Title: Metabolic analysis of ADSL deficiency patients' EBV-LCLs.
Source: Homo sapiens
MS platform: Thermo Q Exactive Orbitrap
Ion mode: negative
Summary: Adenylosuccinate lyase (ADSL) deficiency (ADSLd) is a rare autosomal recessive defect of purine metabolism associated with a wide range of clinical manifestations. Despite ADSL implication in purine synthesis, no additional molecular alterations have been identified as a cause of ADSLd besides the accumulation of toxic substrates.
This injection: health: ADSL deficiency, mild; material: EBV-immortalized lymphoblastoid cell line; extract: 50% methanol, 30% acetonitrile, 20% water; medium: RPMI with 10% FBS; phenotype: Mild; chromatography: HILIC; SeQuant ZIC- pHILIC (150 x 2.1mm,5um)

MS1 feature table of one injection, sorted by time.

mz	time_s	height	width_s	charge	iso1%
219.190	166	4.8e4	20	-	-
252.088	166	4.7e4	16	-	-
238.979	168	5.9e4	13	-	-
94.978	168	4.7e4	23	-	-
392.069	169	7.9e4	23	-	-
219.210	169	5.1e4	23	-	-
146.082	169	5.1e4	21	-	-
281.099	170	2.3e5	24	-	-
300.028	170	7.8e4	25	-	-
162.077	171	2.6e5	10	-	-
268.925	171	8.5e4	63	-	-
200.174	171	5.2e4	21	-	-
240.085	173	1.1e5	24	-	-
437.215	174	5.4e4	18	-	-
173.118	174	5.4e4	20	-	-
283.078	174	4.9e4	29	-	-
85.030	175	4.3e5	6	-	-
298.047	175	6.0e4	33	-	-
230.140	175	5.5e4	11	-	-
241.145	175	4.7e4	33	-	-
292.140	177	6.5e4	9	-	-
202.072	177	5.6e4	14	-	-
125.900	178	2.2e5	14	-	-
186.150	178	5.9e4	9	-	-
252.169	178	4.7e4	31	-	-
110.976	179	1.0e5	21	-	-
144.030	179	8.1e4	25	-	-
218.067	179	5.8e4	10	-	-
111.020	180	3.4e5	16	-	-
78.919	180	2.7e5	42	-	-
116.960	180	7.0e4	26	-	-
94.993	180	6.0e4	20	-	-
140.986	180	5.3e4	43	-	-
190.072	182	2.1e5	26	-	-
147.066	182	7.2e4	35	-	-
154.037	182	5.5e4	26	-	-
262.067	182	5.0e4	21	-	-
99.926	182	4.4e4	15	-	-
88.040	183	1.8e5	40	-	-
80.917	184	2.8e5	32	-	-
76.970	184	2.8e5	47	-	-
180.034	184	1.1e5	28	-	-
310.994	185	6.6e4	23	-	-
174.049	185	5.7e4	16	-	-
281.003	187	5.4e4	39	-	-
158.046	187	4.8e4	19	-	-
85.030	188	4.6e5	20	-	-
302.066	188	8.0e4	14	-	-
290.030	188	6.7e4	63	-	-
272.019	188	4.5e4	25	-	-
173.045	189	5.7e5	26	-	-
90.971	189	2.2e5	229	-	-
312.915	189	1.0e5	59	-	-
243.081	189	7.5e4	21	-	-
350.072	189	4.7e4	9	-	-
329.086	190	5.2e5	13	1	13
266.090	190	4.2e5	13	1	11
348.014	190	2.0e5	13	-	-
288.071	190	8.4e4	10	-	-
309.096	190	5.8e4	11	-	-
94.984	190	5.7e4	33	-	-
427.159	190	5.1e4	6	-	-
151.076	190	4.8e4	5	-	-
219.144	190	4.6e4	15	-	-
125.900	192	2.3e5	11	-	-
346.016	192	2.1e5	11	-	-
395.133	192	6.9e4	11	-	-
205.072	192	5.2e4	15	-	-
194.940	192	4.9e4	19	-	-
149.024	192	4.5e4	23	-	-
144.067	193	1.4e5	34	-	-
148.007	193	8.1e4	21	-	-
310.878	193	5.5e4	42	-	-
440.861	193	4.9e4	25	-	-
89.022	194	2.6e5	8	-	-
89.015	194	1.3e5	14	-	-
172.062	194	1.1e5	32	-	-
163.040	194	6.5e4	24	-	-
112.999	194	5.6e4	45	-	-
108.046	194	5.5e4	30	-	-
76.970	195	2.6e5	9	-	-
294.904	195	2.3e5	67	-	-
190.016	195	8.0e4	103	-	-
83.036	195	6.7e4	59	-	-
244.906	195	6.4e4	66	-	-
233.924	195	4.5e4	24	-	-
141.019	195	4.5e4	42	-	-
144.975	197	5.0e5	255	-	-
154.947	197	3.2e5	54	-	-
232.925	197	2.4e5	52	-	-
82.954	197	1.1e5	20	-	-
94.030	198	1.2e5	100	-	-
272.883	198	8.5e4	30	-	-
215.129	198	6.2e4	26	-	-
265.148	198	4.8e4	28	-	-
150.002	198	4.7e4	10	-	-
186.046	199	2.5e5	13	-	-
80.917	199	2.4e5	20	-	-
334.897	199	2.3e5	63	-	-
400.868	199	1.4e5	66	-	-
123.902	200	6.0e5	24	-	-
129.019	200	2.3e5	14	-	-
307.112	200	1.6e5	29	-	-
252.884	200	1.2e5	49	-	-
254.882	200	1.1e5	49	-	-
156.943	200	7.6e4	49	-	-
134.865	200	6.7e4	13	-	-
159.030	200	6.4e4	37	-	-
298.047	200	6.1e4	6	-	-
118.051	200	5.9e4	8	-	-
228.932	202	5.1e5	70	-	-
125.900	202	2.1e5	18	-	-
173.957	202	2.1e5	53	-	-
196.029	202	1.8e5	23	-	-
174.955	202	1.4e5	53	-	-
213.113	202	4.9e4	13	-	-
231.087	202	4.5e4	20	-	-
102.056	203	5.9e5	200	-	-
272.922	203	7.0e4	54	-	-
178.072	203	5.4e4	9	-	-
160.849	203	5.3e4	9	-	-
262.907	203	4.5e4	34	-	-
156.963	204	9.4e4	14	-	-
204.913	204	6.5e4	62	-	-
89.047	204	6.2e4	23	-	-
118.005	204	6.1e4	15	-	-
207.139	204	4.5e4	15	-	-
76.970	206	2.6e5	8	-	-
89.033	206	2.3e5	14	-	-
89.036	206	7.1e4	14	-	-
89.027	207	3.6e5	18	-	-
126.905	207	1.7e5	236	-	-
71.014	207	1.1e5	62	-	-
89.039	207	4.5e4	5	-	-
377.983	208	9.3e4	61	-	-
219.208	208	5.2e4	38	-	-
94.978	208	4.8e4	49	-	-
112.052	209	5.9e5	13	-	-
89.048	209	5.7e4	18	-	-
183.139	209	5.3e4	66	-	-
134.973	211	7.3e4	18	-	-
193.051	213	4.4e4	19	-	-
235.954	214	3.9e5	28	-	-
337.906	214	7.2e4	21	-	-
89.035	214	7.1e4	15	-	-
89.031	214	6.4e4	11	-	-
89.028	216	2.3e5	20	1	12
125.900	216	2.2e5	14	-	-
101.981	216	6.5e4	18	-	-
210.114	216	4.6e4	15	-	-
115.004	217	2.0e5	112	-	-
89.016	217	1.7e5	15	-	-
216.830	217	7.5e4	32	-	-
160.949	217	4.7e4	30	-	-
300.120	217	4.7e4	22	-	-
148.062	218	2.0e5	15	-	-
313.931	218	9.9e4	30	-	-
249.049	218	9.5e4	13	-	-
204.064	218	6.8e4	14	-	-
211.057	218	5.0e4	10	-	-
444.199	219	1.1e5	30	-	-
147.045	219	6.1e4	13	-	-
244.171	219	5.2e4	9	-	-
219.140	221	4.7e4	13	-	-
241.072	221	4.5e4	16	-	-
129.019	222	2.5e5	27	-	-
338.037	222	8.5e4	14	-	-
120.067	222	8.3e4	33	-	-
149.046	222	5.7e4	14	-	-
248.054	222	4.9e4	13	-	-
322.989	223	9.1e4	11	-	-
99.082	223	5.6e4	16	-	-
225.796	225	4.5e4	25	-	-
243.062	226	3.4e5	13	1	15
324.987	226	9.2e4	13	-	-
283.078	226	8.2e4	27	-	-
116.044	226	4.8e4	14	-	-
85.030	227	4.9e5	79	-	-
238.979	227	9.3e4	9	-	-
315.097	227	6.3e4	16	-	-
73.030	228	5.0e5	10	-	-
372.105	228	3.5e5	13	1	26
91.040	228	3.5e5	307	-	-
129.032	228	2.4e5	6	-	-
135.066	228	1.2e5	11	-	-
72.009	228	7.6e4	8	-	-
92.026	228	7.3e4	56	-	-
147.066	228	5.8e4	11	-	-
125.900	230	2.3e5	11	-	-
230.986	230	6.5e4	24	-	-
249.782	230	4.9e4	20	-	-
159.077	230	4.5e4	11	-	-
128.030	231	5.4e5	9	-	-
237.092	231	3.8e5	30	-	-
128.049	231	2.2e5	5	-	-
128.045	231	9.1e4	32	-	-
127.994	231	7.8e4	16	-	-
128.019	232	2.3e5	8	-	-
128.026	232	1.2e5	22	-	-
130.042	232	9.8e4	30	-	-
363.017	232	8.9e4	28	-	-
252.169	232	7.9e4	6	-	-
452.067	232	6.2e4	19	-	-
255.982	233	3.4e5	35	-	-
301.042	233	2.4e5	27	-	-
323.024	233	1.9e5	28	-	-
339.123	233	1.0e5	30	-	-
430.085	233	7.1e4	9	-	-
152.002	233	6.6e4	27	-	-
219.208	233	6.3e4	10	-	-
190.010	235	5.4e5	37	-	-
128.017	235	1.1e5	8	-	-
128.047	235	8.6e4	18	-	-
191.031	235	8.0e4	11	-	-
428.989	235	7.4e4	14	-	-
195.139	235	4.9e4	33	-	-
128.029	236	2.5e5	19	-	-
135.031	236	2.4e5	13	-	-
108.046	236	5.8e4	22	-	-
128.031	237	5.5e5	14	-	-
105.936	237	4.8e5	101	-	-
115.004	237	2.9e5	52	-	-
128.042	237	2.6e5	29	-	-
128.075	237	1.0e5	27	-	-
215.838	237	6.5e4	42	-	-
225.934	237	4.7e4	13	-	-
73.030	238	5.2e5	6	-	-
257.078	238	3.1e5	24	-	-
212.018	238	2.4e5	33	-	-
176.056	238	1.4e5	29	-	-
114.936	238	1.4e5	22	-	-
280.064	238	9.3e4	25	-	-
111.020	240	3.4e5	47	-	-
317.079	240	9.1e4	30	-	-
200.174	240	4.9e4	6	-	-
172.062	240	4.9e4	8	-	-
130.059	240	4.9e4	8	-	-
333.131	240	4.7e4	14	-	-
125.900	241	2.9e5	11	-	-
155.010	241	2.5e5	29	-	-
303.000	241	1.6e5	30	-	-
227.961	241	1.4e5	30	-	-
346.995	241	5.2e4	22	-	-
117.929	241	4.8e4	8	-	-
238.095	241	4.7e4	25	-	-
73.030	242	5.1e5	9	-	-
129.032	242	2.9e5	16	-	-
172.024	242	6.1e4	9	-	-
141.011	242	4.6e4	49	-	-
180.813	244	1.7e5	112	-	-
379.979	244	1.6e5	29	-	-
208.028	244	8.5e4	30	-	-
224.023	244	8.3e4	30	-	-
224.093	244	5.4e4	10	-	-
331.115	244	4.9e4	16	-	-
239.065	244	4.8e4	9	-	-
128.039	245	5.1e5	29	-	-
128.050	245	3.4e5	9	-	-
128.043	245	1.4e5	29	-	-
166.040	245	6.0e4	14	-	-
339.964	245	5.2e4	8	-	-
226.084	246	1.2e5	16	-	-
82.030	246	1.1e5	27	-	-
103.015	246	5.9e4	22	-	-
281.003	246	5.0e4	10	-	-
183.993	246	4.8e4	25	-	-
361.947	247	1.2e5	41	-	-
127.997	247	6.8e4	22	-	-
110.036	247	5.4e4	9	-	-
304.005	247	5.0e4	14	-	-
125.900	249	2.5e5	11	-	-
303.997	249	1.1e5	25	-	-
219.167	249	1.0e5	159	-	-
308.099	249	6.6e4	28	-	-
94.993	249	5.2e4	18	-	-
253.109	249	4.6e4	10	-	-
401.939	250	7.1e4	13	-	-
366.167	250	5.4e4	9	-	-
297.071	251	2.4e5	16	-	-
128.051	251	2.0e5	5	-	-
295.974	251	1.8e5	41	-	-
128.021	251	1.7e5	19	-	-
140.986	251	1.3e5	27	-	-
146.040	251	1.0e5	13	-	-
349.126	251	8.3e4	27	-	-
221.801	251	6.4e4	13	-	-
182.810	251	6.2e4	20	-	-
241.072	251	6.1e4	10	-	-
210.114	251	4.6e4	13	-	-
313.130	252	5.4e4	16	-	-
311.114	252	4.8e4	16	-	-
239.112	252	4.5e4	10	-	-
73.030	254	4.9e5	46	-	-
128.049	254	2.5e5	8	-	-
126.020	254	1.6e5	34	-	-
114.936	254	1.6e5	33	-	-
71.014	254	9.2e4	99	-	-
146.063	254	5.5e4	14	-	-
332.097	254	5.0e4	8	-	-
238.979	255	7.5e4	6	-	-
188.981	255	7.5e4	5	-	-
130.095	255	7.4e4	6	-	-
283.155	255	7.2e4	25	-	-
97.041	255	5.7e4	33	-	-
181.087	255	5.7e4	18	-	-
187.072	256	4.4e5	34	-	-
94.983	256	1.3e5	13	-	-
130.093	256	9.5e4	20	-	-
216.831	256	7.0e4	85	-	-
143.916	256	6.8e4	10	-	-
207.830	256	5.6e4	11	-	-
207.139	256	4.5e4	20	-	-
146.041	257	9.7e4	24	-	-
130.082	257	8.4e4	11	-	-
281.112	257	7.3e4	14	-	-
273.992	257	7.0e4	25	-	-
173.057	257	6.3e4	22	-	-
131.084	257	5.5e4	8	-	-
219.088	257	4.8e4	14	-	-
247.082	257	4.8e4	13	-	-
170.090	259	6.1e4	22	-	-
130.072	259	5.0e4	14	-	-
253.087	260	5.0e4	27	-	-
283.164	261	8.0e4	14	-	-
130.091	261	7.0e4	11	-	-
207.078	261	5.4e4	21	-	-
144.030	263	3.0e5	30	-	-
74.025	263	2.6e5	34	-	-
168.028	263	2.3e5	35	-	-
119.035	263	1.6e5	73	-	-
136.863	263	6.3e4	18	-	-
94.993	263	5.8e4	15	-	-
204.088	263	5.5e4	23	-	-
117.039	263	4.9e4	27	-	-
147.007	263	4.7e4	6	-	-
125.900	264	2.6e5	19	-	-
147.043	264	9.0e4	24	-	-
160.061	264	8.7e4	24	-	-
264.109	264	6.9e4	14	-	-
208.020	264	6.8e4	23	-	-
84.046	264	6.8e4	32	-	-
193.051	264	5.1e4	13	-	-
176.002	265	1.5e5	29	-	-
202.109	265	8.3e4	18	-	-
211.061	265	4.8e4	42	-	-
321.012	265	4.7e4	23	-	-
229.109	265	4.7e4	19	-	-
165.077	266	1.5e5	16	-	-
160.098	266	6.8e4	19	-	-
367.137	266	4.6e4	20	-	-
129.056	268	5.0e5	65	-	-
104.035	268	1.9e5	33	-	-
146.028	268	8.5e4	15	-	-
283.069	268	7.6e4	16	-	-
348.092	268	6.3e4	16	-	-
219.142	268	5.5e4	23	-	-
163.113	268	5.1e4	20	-	-
153.056	268	5.0e4	23	-	-
94.971	268	4.4e4	13	-	-
146.040	269	1.4e5	25	-	-
146.051	269	1.1e5	30	-	-
92.996	269	1.0e5	129	-	-
177.040	269	6.2e4	27	-	-
158.119	269	6.2e4	15	-	-
230.028	269	6.1e4	19	-	-
118.051	269	5.6e4	62	-	-
167.035	269	5.6e4	63	-	-
346.872	269	5.6e4	19	-	-
320.011	270	3.2e5	30	-	-
94.993	270	6.3e4	29	-	-
189.040	271	3.2e5	32	-	-
231.024	271	2.7e5	29	-	-
124.991	271	2.6e5	29	-	-
125.900	271	2.3e5	9	-	-
315.081	271	9.8e4	16	-	-
148.040	271	5.0e4	35	-	-
146.064	273	9.3e4	9	-	-
94.990	273	5.8e4	9	-	-
237.092	273	5.1e4	38	-	-
167.054	273	4.7e4	89	-	-
76.970	274	3.1e5	81	-	-
219.209	274	6.9e4	10	-	-
184.098	274	5.0e4	19	-	-
183.066	274	4.8e4	15	-	-
116.072	275	4.6e5	22	-	-
134.865	275	9.4e4	73	-	-
94.978	275	5.7e4	51	-	-
130.102	275	5.1e4	13	-	-
343.064	278	5.8e4	20	-	-
244.119	278	5.1e4	42	-	-
219.161	278	4.7e4	34	-	-
178.072	279	4.8e5	18	-	-
125.900	279	2.7e5	14	-	-
192.034	279	1.2e5	32	-	-
128.072	279	8.6e4	79	-	-
262.145	279	8.1e4	130	-	-
297.135	279	5.6e4	15	-	-
87.020	279	5.2e4	73	-	-
205.072	279	4.8e4	20	-	-
102.020	280	3.4e5	30	-	-
